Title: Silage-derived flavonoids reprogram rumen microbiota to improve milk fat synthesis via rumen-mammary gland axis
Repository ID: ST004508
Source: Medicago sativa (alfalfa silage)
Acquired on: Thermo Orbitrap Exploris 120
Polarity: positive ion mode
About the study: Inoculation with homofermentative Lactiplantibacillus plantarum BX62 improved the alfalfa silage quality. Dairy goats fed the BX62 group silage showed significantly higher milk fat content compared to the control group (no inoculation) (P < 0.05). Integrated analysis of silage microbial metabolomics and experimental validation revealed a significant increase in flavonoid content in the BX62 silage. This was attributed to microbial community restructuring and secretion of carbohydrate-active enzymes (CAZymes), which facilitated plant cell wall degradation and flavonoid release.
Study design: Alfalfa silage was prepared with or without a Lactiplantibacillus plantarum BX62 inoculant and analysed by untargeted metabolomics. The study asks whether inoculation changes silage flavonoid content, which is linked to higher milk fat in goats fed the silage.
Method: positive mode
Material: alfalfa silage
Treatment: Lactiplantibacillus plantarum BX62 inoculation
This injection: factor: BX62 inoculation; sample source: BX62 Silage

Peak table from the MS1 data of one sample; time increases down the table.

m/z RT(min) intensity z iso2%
622.2528 3.37 3.7e6 1 -
305.2474 3.37 3.6e6 1 -
265.1429 3.37 2.4e6 - -
325.1628 3.37 2.3e6 - -
598.2553 3.37 2.1e6 1 -
471.3470 3.37 2.0e6 1 -
679.2974 3.37 1.9e6 1 -
535.1085 3.37 1.5e6 - -
555.2047 3.37 1.4e6 - -
149.1323 3.37 4.3e6 - -
219.1742 3.37 3.2e6 1 -
332.2794 3.37 3.2e6 1 -
272.2219 3.37 3.0e6 - -
201.1636 3.37 2.9e6 - -
293.1512 3.37 2.8e6 - -
253.1782 3.37 2.7e6 - -
213.1847 3.37 2.1e6 - -
167.1428 3.37 1.7e6 - -
291.1565 3.37 1.5e6 - -
276.1955 3.37 1.4e6 - -
453.3362 3.37 1.3e6 - -
364.1979 3.38 3.0e6 - -
829.1820 3.38 2.1e6 1 -
660.1938 3.38 1.9e6 1 -
257.0806 3.38 1.5e6 - -
959.4833 3.39 7.7e6 1 20
299.1830 3.39 2.4e6 - -
378.2637 3.39 1.9e6 - -
355.1730 3.39 1.7e6 - -
283.1516 3.39 1.5e6 - -
111.0200 3.39 1.5e6 - -
661.2867 3.39 4.0e6 1 -
1121.5743 3.39 1.8e6 1 -
981.4658 3.39 1.8e6 1 -
675.2071 3.39 1.4e6 1 -
233.1746 3.40 2.7e6 - -
179.1428 3.40 2.2e6 - -
644.2969 3.40 2.1e6 1 -
286.1648 3.40 2.0e6 - -
197.1534 3.40 1.6e6 - -
